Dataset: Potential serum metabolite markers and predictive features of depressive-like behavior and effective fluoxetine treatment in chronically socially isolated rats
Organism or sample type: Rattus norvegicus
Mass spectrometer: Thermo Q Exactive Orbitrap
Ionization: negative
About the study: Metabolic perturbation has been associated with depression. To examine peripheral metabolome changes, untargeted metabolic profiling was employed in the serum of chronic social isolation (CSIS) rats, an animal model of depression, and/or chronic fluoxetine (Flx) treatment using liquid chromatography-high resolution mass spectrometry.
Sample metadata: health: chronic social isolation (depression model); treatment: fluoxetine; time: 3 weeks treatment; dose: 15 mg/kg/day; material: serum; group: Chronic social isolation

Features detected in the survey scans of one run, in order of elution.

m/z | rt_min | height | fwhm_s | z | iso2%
166.001 | 7.53 | 3.3e5 | 13 | 2 | -
206.977 | 7.53 | 3.1e5 | 13 | - | -
429.083 | 7.53 | 2.1e5 | 10 | - | -
178.816 | 7.53 | 1.7e5 | 20 | - | -
333.007 | 7.53 | 1.6e5 | 13 | - | -
252.043 | 7.53 | 1.5e5 | 13 | - | -
206.790 | 7.53 | 1.3e5 | 10 | - | -
288.620 | 7.53 | 8.0e4 | 20 | 2 | -
269.088 | 7.53 | 5.9e4 | 30 | - | -
102.950 | 7.53 | 1.7e4 | 20 | - | -
144.031 | 7.53 | 8.3e3 | 26 | - | -
457.236 | 7.59 | 5.4e5 | 23 | 1 | 4
250.739 | 7.59 | 4.1e5 | 20 | - | -
285.707 | 7.59 | 2.8e5 | 10 | - | -
252.737 | 7.59 | 2.8e5 | 20 | - | -
287.705 | 7.59 | 2.2e5 | 10 | - | -
283.710 | 7.59 | 1.2e5 | 10 | - | -
419.135 | 7.59 | 7.4e4 | 19 | - | -
289.703 | 7.59 | 7.1e4 | 10 | - | -
786.529 | 7.59 | 6.9e4 | 13 | 1 | -
162.042 | 7.59 | 5.4e4 | 23 | - | -
802.562 | 7.59 | 1.4e4 | 16 | - | -
252.055 | 7.64 | 5.4e5 | 16 | - | -
196.029 | 7.64 | 4.0e5 | 13 | - | -
333.653 | 7.64 | 3.2e5 | 16 | - | -
267.073 | 7.64 | 2.5e5 | 10 | - | -
338.088 | 7.64 | 2.4e5 | 16 | - | -
327.659 | 7.64 | 2.2e5 | 16 | - | -
294.065 | 7.64 | 1.5e5 | 16 | - | -
161.010 | 7.64 | 1.2e5 | 52 | - | -
221.974 | 7.64 | 7.7e4 | 13 | - | -
254.734 | 7.64 | 6.4e4 | 20 | - | -
267.850 | 7.64 | 6.3e4 | 20 | - | -
462.262 | 7.64 | 6.3e4 | 13 | - | -
335.650 | 7.64 | 6.2e4 | 13 | - | -
259.985 | 7.64 | 2.7e4 | 20 | - | -
433.236 | 7.70 | 2.2e5 | 23 | 1 | -
537.162 | 7.70 | 2.1e5 | 13 | 1 | 78
286.977 | 7.70 | 1.5e5 | 23 | - | -
71.014 | 7.70 | 1.5e5 | 16 | - | -
